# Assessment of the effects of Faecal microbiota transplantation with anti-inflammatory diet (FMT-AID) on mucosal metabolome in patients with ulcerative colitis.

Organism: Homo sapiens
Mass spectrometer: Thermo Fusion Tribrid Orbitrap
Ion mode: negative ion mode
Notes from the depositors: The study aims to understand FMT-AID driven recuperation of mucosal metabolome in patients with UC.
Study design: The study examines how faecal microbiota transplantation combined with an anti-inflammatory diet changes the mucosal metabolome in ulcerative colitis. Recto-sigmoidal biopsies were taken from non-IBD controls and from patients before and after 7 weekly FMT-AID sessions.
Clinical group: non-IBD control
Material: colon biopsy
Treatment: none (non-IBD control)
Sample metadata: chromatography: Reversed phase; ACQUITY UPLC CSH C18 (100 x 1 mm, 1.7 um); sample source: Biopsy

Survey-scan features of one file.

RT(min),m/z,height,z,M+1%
11.92,324.882,2.1e4,-,-
11.92,333.136,1.8e4,-,-
11.92,148.939,1.8e4,-,-
11.92,134.922,1.6e4,-,-
11.92,104.929,1.5e4,-,-
11.92,174.961,1.5e4,-,-
11.92,393.241,1.5e4,-,-
11.92,455.143,1.4e4,-,-
11.92,434.872,1.2e4,-,-
11.92,621.306,1.2e4,-,-
11.92,564.331,1.2e4,-,-
11.92,174.930,1.1e4,-,-
11.92,314.055,9.7e3,-,-
11.92,174.952,9.5e3,-,-
11.92,156.067,9.0e3,-,-
11.95,419.240,3.0e4,-,-
11.95,514.285,1.6e4,-,-
11.95,498.290,1.6e4,-,-
11.95,156.996,1.5e4,-,-
11.95,510.253,1.4e4,-,-
11.95,471.242,1.4e4,-,-
11.95,526.306,1.2e4,-,-
11.95,392.870,1.1e4,-,-
11.95,83.931,1.0e4,-,-
11.95,528.264,1.0e4,-,-
11.98,154.933,8.0e4,-,-
11.98,117.919,7.0e4,-,-
11.98,200.920,5.8e4,-,-
11.98,260.916,5.8e4,-,-
11.98,133.923,5.7e4,-,-
11.98,328.881,3.4e4,-,-
11.98,268.907,3.3e4,-,-
11.98,144.904,2.5e4,-,-
11.98,243.947,2.4e4,-,-
11.98,262.912,2.3e4,-,-
11.98,226.966,2.2e4,-,-
11.98,270.906,2.2e4,-,-
11.98,330.878,1.7e4,-,-
11.98,402.885,1.7e4,-,-
11.98,336.895,1.5e4,-,-
11.98,218.963,1.3e4,-,-
11.98,257.919,1.3e4,-,-
11.98,100.945,1.2e4,-,-
11.98,414.890,1.2e4,-,-
11.98,148.900,1.1e4,-,-
11.98,338.893,8.8e3,-,-
11.98,308.907,8.0e3,-,-
12.01,180.862,8.4e4,-,-
12.01,178.865,6.3e4,-,-
12.01,136.872,5.5e4,-,-
12.01,134.875,5.5e4,-,-
12.01,266.910,5.4e4,-,-
12.01,156.930,4.8e4,-,-
12.01,328.904,4.3e4,-,-
12.01,188.894,4.2e4,-,-
12.01,110.943,4.0e4,-,-
12.01,202.918,3.9e4,-,-
12.01,190.891,3.8e4,-,-
12.01,158.928,3.2e4,-,-
12.01,390.874,3.0e4,-,-
12.01,182.859,2.8e4,-,-
12.01,130.929,2.7e4,-,-
12.01,176.960,2.7e4,-,-
12.01,146.901,2.5e4,-,-
12.01,334.898,2.3e4,-,-
12.01,396.891,2.3e4,-,-
12.01,130.941,2.1e4,-,-
12.01,138.869,2.1e4,-,-
12.01,256.881,2.1e4,-,-
12.01,258.878,2.0e4,-,-
12.01,396.868,2.0e4,-,-
12.01,112.940,1.9e4,-,-
12.01,182.861,1.9e4,-,-
12.01,330.899,1.7e4,-,-
12.01,184.858,1.5e4,-,-
12.01,172.958,1.5e4,-,-
12.01,192.890,1.4e4,-,-
12.01,246.937,1.3e4,-,-
12.01,474.192,1.2e4,-,-
12.01,532.302,1.1e4,-,-
12.01,252.573,1.1e4,-,-
12.01,244.948,9.9e3,-,-
12.01,460.857,8.8e3,-,-
12.04,168.836,6.4e4,-,-
12.04,172.830,5.4e4,-,-
12.04,166.994,3.1e4,-,-
12.04,138.871,2.1e4,-,-
12.04,367.159,2.1e4,-,-
12.04,458.862,2.0e4,-,-
12.04,172.832,1.9e4,-,-
12.04,136.894,1.6e4,-,-
12.04,233.067,1.3e4,-,-
12.04,159.947,1.2e4,-,-
12.04,570.847,1.2e4,-,-
12.07,102.932,7.5e4,-,-
12.07,440.889,5.8e4,-,-
12.07,130.087,2.9e4,-,-
12.07,287.612,2.7e4,-,-
12.07,174.829,2.4e4,-,-
12.07,100.926,2.0e4,-,-
12.07,245.565,1.4e4,-,-
12.07,502.860,1.3e4,-,-
12.07,316.135,1.3e4,-,-
12.07,374.245,1.2e4,-,-
12.07,447.135,1.2e4,-,-
12.07,250.888,9.6e3,-,-
12.07,181.977,9.0e3,-,-
12.07,124.894,8.9e3,-,-
12.10,316.948,7.2e4,-,-
12.10,246.075,6.3e4,2,25
12.10,446.906,5.2e4,-,-
12.10,198.932,4.9e4,-,-
12.10,100.935,2.0e4,-,-
12.10,328.890,2.0e4,-,-
12.10,115.923,1.7e4,-,-
12.10,294.885,1.7e4,-,-
12.10,506.197,1.6e4,-,-
12.10,266.919,1.4e4,-,-
12.10,182.900,1.3e4,-,-
12.10,430.860,1.1e4,-,-
12.12,154.974,5.9e4,-,-
12.12,244.972,4.6e4,-,-
12.12,260.902,3.5e4,-,-
12.12,384.936,2.8e4,-,-
12.12,315.127,2.7e4,2,35
12.12,234.912,2.1e4,-,-
12.12,258.021,2.0e4,-,-
12.12,259.934,1.9e4,-,-
12.12,251.031,1.2e4,-,-
12.12,262.070,1.2e4,-,-
12.12,526.849,1.1e4,-,-
12.12,327.921,1.0e4,-,-
12.12,126.979,1.0e4,-,-
12.12,396.877,9.6e3,-,-
12.15,231.052,6.1e4,2,23
12.15,267.044,5.9e4,2,28
12.15,192.993,5.0e4,-,-
12.15,266.036,4.8e4,-,-
12.15,270.971,3.0e4,-,-
12.15,238.078,2.0e4,-,-
12.15,247.065,1.8e4,-,-
12.15,240.075,1.6e4,-,-
12.15,394.892,1.3e4,-,-
12.15,216.977,1.2e4,-,-
12.15,249.964,9.7e3,-,-
12.15,464.879,8.9e3,-,-
12.15,114.949,8.6e3,-,-
12.18,242.976,3.1e4,-,-
12.18,224.062,2.8e4,-,-
12.18,294.954,2.2e4,-,-
12.18,576.864,1.8e4,-,-
12.18,130.947,1.6e4,-,-
12.18,248.073,1.4e4,-,-
12.18,246.062,1.2e4,-,-
12.18,370.887,1.1e4,-,-
12.18,254.054,9.4e3,-,-
12.18,166.998,9.2e3,-,-
12.18,184.950,8.4e3,-,-
12.18,197.963,7.8e3,-,-
12.18,334.907,7.0e3,-,-
12.21,104.954,5.7e4,-,-
12.21,185.038,3.8e4,-,-
12.21,508.877,3.6e4,-,-
12.21,368.890,3.0e4,-,-
12.21,233.057,2.7e4,-,-
12.21,204.957,1.9e4,-,-
12.21,323.029,1.8e4,-,-
12.21,142.929,1.8e4,-,-
12.21,280.938,1.6e4,-,-
12.21,452.923,1.5e4,-,-
12.21,320.953,1.5e4,-,-
12.21,323.125,1.4e4,-,-
12.21,236.026,1.3e4,-,-
12.21,259.010,1.2e4,-,-
12.21,266.053,1.2e4,-,-
12.21,582.881,1.1e4,-,-
12.21,203.995,1.1e4,-,-
12.21,442.894,1.0e4,-,-
12.21,644.852,8.6e3,-,-
12.21,162.934,7.6e3,-,-
12.24,300.902,3.7e4,-,-
12.24,238.932,3.4e4,-,-
12.24,266.018,2.5e4,-,-
12.24,322.114,2.1e4,-,-
12.24,306.938,1.8e4,-,-
12.24,436.877,1.5e4,-,-
12.24,254.073,1.4e4,-,-
12.24,115.923,1.3e4,-,-
12.24,164.998,8.7e3,-,-
12.24,122.975,7.8e3,-,-
12.27,514.894,2.6e4,-,-
12.27,302.899,1.4e4,-,-
12.27,253.919,1.3e4,-,-
12.27,374.907,1.1e4,-,-
12.27,379.922,1.0e4,-,-
12.27,336.856,9.4e3,-,-
12.27,318.875,8.8e3,-,-
12.27,197.022,8.7e3,-,-
12.27,136.040,6.5e3,-,-
12.30,215.922,7.2e4,-,-
12.30,166.924,5.3e4,-,-
12.30,91.013,4.1e4,-,-
12.30,306.919,2.6e4,-,-
12.30,150.983,2.1e4,-,-
12.30,284.878,1.4e4,-,-
12.30,112.972,1.3e4,-,-
12.30,504.865,1.2e4,-,-
12.30,362.873,1.1e4,-,-
12.30,216.922,9.5e3,-,-
12.30,94.981,7.7e3,-,-
12.30,177.903,7.2e3,-,-
12.33,232.915,5.7e4,-,-
12.33,228.960,3.5e4,-,-
12.33,207.968,2.0e4,-,-
12.33,188.903,1.4e4,-,-
12.33,299.919,1.1e4,-,-
12.33,299.924,9.2e3,-,-
12.33,235.858,9.0e3,-,-
12.33,282.029,7.9e3,-,-
12.39,185.911,2.0e4,-,-
12.39,226.996,1.6e4,-,-
12.39,112.988,1.4e4,-,-
12.39,233.861,1.3e4,-,-
12.39,240.929,1.1e4,-,-
12.39,243.890,9.8e3,-,-
12.39,349.907,9.4e3,-,-
12.39,240.081,9.3e3,-,-
12.39,259.023,8.4e3,-,-
12.39,330.921,7.4e3,-,-
12.39,164.072,7.2e3,-,-
12.42,116.930,2.3e4,-,-
12.42,329.849,1.6e4,-,-
12.42,279.867,1.5e4,-,-
12.42,351.905,1.2e4,-,-
12.42,178.963,8.2e3,-,-
12.42,176.884,8.0e3,-,-
12.42,114.056,7.5e3,-,-
12.42,308.916,6.6e3,-,-
12.45,121.944,2.4e4,-,-
12.45,92.928,2.2e4,-,-
12.45,174.887,2.2e4,-,-
12.45,136.964,2.0e4,-,-
12.45,289.934,1.8e4,-,-
12.45,154.898,1.1e4,-,-
12.45,174.002,1.0e4,-,-
12.45,305.018,8.3e3,-,-
12.48,119.947,6.7e4,-,-
12.48,138.980,2.8e4,-,-
12.48,219.952,2.6e4,-,-
12.48,339.878,1.1e4,-,-
12.48,146.983,9.6e3,-,-
12.48,331.846,9.6e3,-,-
12.51,257.007,1.6e4,-,-
12.51,346.056,1.6e4,-,-
12.51,136.863,1.4e4,-,-
12.51,162.049,8.1e3,-,-
12.51,261.939,7.7e3,-,-
12.51,256.846,7.3e3,-,-
12.51,136.932,6.8e3,-,-
12.54,165.894,1.8e4,-,-
12.54,316.532,1.3e4,-,-
12.54,324.529,1.2e4,-,-
12.54,131.951,1.1e4,-,-
12.54,195.953,9.0e3,-,-
12.57,213.915,1.6e4,-,-
12.57,94.925,1.5e4,-,-
12.57,271.929,1.5e4,-,-
12.57,342.060,9.5e3,-,-
12.60,91.013,3.8e4,-,-
12.60,177.957,2.9e4,-,-
12.60,171.831,1.3e4,-,-
12.60,213.880,1.1e4,-,-
12.60,127.870,1.1e4,-,-
12.60,281.864,1.0e4,-,-
12.63,211.918,5.1e4,-,-
12.63,136.892,3.8e4,-,-
12.63,547.957,2.9e4,-,-
12.63,119.907,2.9e4,-,-
12.63,201.889,2.4e4,-,-
12.63,462.067,2.4e4,-,-
12.63,269.838,1.1e4,-,-
12.63,283.903,8.7e3,-,-
12.63,168.991,6.3e3,-,-
12.66,265.851,7.5e4,-,-
12.66,257.819,7.2e4,-,-
12.66,219.845,6.7e4,-,-
12.66,207.837,4.5e4,-,-
12.66,146.923,2.8e4,-,-
12.66,134.866,2.6e4,-,-
12.66,82.972,2.5e4,-,-
12.66,193.952,2.0e4,-,-
12.66,203.886,1.7e4,-,-
12.66,209.834,1.4e4,-,-
12.66,438.567,1.2e4,-,-
12.66,172.868,1.1e4,-,-
12.66,314.024,1.1e4,-,-
12.66,244.888,7.8e3,-,-
12.66,156.030,7.5e3,-,-
12.66,140.012,7.2e3,-,-
12.66,173.829,7.2e3,-,-
12.69,205.840,4.8e4,-,-
12.69,163.897,4.7e4,-,-
12.69,136.863,2.0e4,-,-
12.69,125.873,1.9e4,-,-
12.69,279.857,1.2e4,-,-
12.69,121.904,1.1e4,-,-
12.69,91.006,1.1e4,-,-
12.69,189.871,1.1e4,-,-
12.72,132.868,7.8e4,-,-
12.72,267.848,5.3e4,-,-
12.72,134.865,4.6e4,-,-
12.72,167.837,4.2e4,-,-
12.72,169.833,4.0e4,-,-
12.72,171.832,1.4e4,-,-
12.72,174.829,1.2e4,-,-
12.72,269.845,1.2e4,-,-
12.72,207.015,1.1e4,-,-
12.72,221.010,9.7e3,-,-
12.72,271.835,9.1e3,-,-
12.72,126.881,8.4e3,-,-
12.72,297.901,7.7e3,-,-
12.72,281.854,7.5e3,-,-
12.72,236.858,6.6e3,-,-
12.75,221.843,4.3e4,-,-
12.75,217.866,4.3e4,-,-
12.75,315.833,3.6e4,-,-
12.75,160.842,3.3e4,-,-
12.75,162.839,3.2e4,-,-
12.75,222.947,1.1e4,-,-
12.75,164.836,9.8e3,-,-
12.75,784.150,7.1e3,-,-
12.75,157.863,7.0e3,-,-
12.75,505.836,5.9e3,-,-
12.78,215.869,6.1e4,-,-
12.78,222.950,1.8e4,-,-
12.78,170.871,1.6e4,-,-
12.78,176.901,9.4e3,-,-
12.81,255.822,6.6e4,-,-
12.81,90.994,3.6e4,-,-
12.81,112.987,1.2e4,-,-
12.81,223.840,8.5e3,-,-
12.81,293.176,7.9e3,-,-
12.81,137.899,7.8e3,-,-
12.81,155.035,7.4e3,-,-
12.81,307.856,6.2e3,-,-
12.84,91.013,3.8e4,-,-
12.84,259.816,2.4e4,-,-
12.84,325.537,2.1e4,-,-
12.84,153.868,1.7e4,-,-
12.84,135.895,1.4e4,-,-
12.84,200.881,7.5e3,-,-
12.84,110.985,6.2e3,-,-
12.84,266.851,6.0e3,-,-
12.87,155.866,1.3e4,-,-
12.87,306.859,7.9e3,-,-
12.87,156.916,7.0e3,-,-
12.87,132.900,6.3e3,-,-
12.89,195.811,1.0e4,-,-
12.89,676.093,8.8e3,-,-
12.89,136.910,7.6e3,-,-
12.89,208.974,7.1e3,-,-
12.89,219.863,7.0e3,-,-
12.92,90.995,2.1e4,-,-
12.92,139.004,7.8e3,-,-
12.95,197.808,9.8e3,-,-
12.95,497.569,8.9e3,-,-
12.95,160.070,7.8e3,-,-
12.98,317.831,2.8e4,-,-
12.98,90.997,8.8e3,-,-
12.98,558.065,6.6e3,-,-
13.01,171.832,1.4e4,-,-
13.01,179.071,7.9e3,-,-
13.01,427.859,7.8e3,-,-
13.04,187.874,1.3e4,-,-
13.04,536.823,7.3e3,-,-
13.04,137.036,6.9e3,-,-
13.07,652.082,1.1e4,-,-
13.07,489.572,7.9e3,-,-
13.07,239.129,7.7e3,-,-
13.10,199.900,1.2e4,-,-
13.10,216.889,7.9e3,-,-
13.13,91.001,2.9e4,-,-
13.13,227.129,6.4e3,-,-
13.22,343.867,8.1e3,-,-
13.22,172.061,7.2e3,-,-
13.22,379.051,5.4e3,-,-
13.25,90.994,3.4e4,-,-
13.25,89.015,1.1e4,-,-
13.25,299.841,9.0e3,-,-
13.25,211.061,8.9e3,-,-
13.31,91.005,4.9e4,-,-
13.31,89.015,1.3e4,-,-
13.34,558.065,6.2e3,-,-
13.37,91.013,3.7e4,-,-
13.37,174.927,6.8e3,-,-
13.37,299.919,6.3e3,-,-
13.40,283.903,8.5e3,-,-
13.40,148.939,6.4e3,-,-
13.43,89.034,1.3e4,-,-
13.43,174.960,8.7e3,-,-
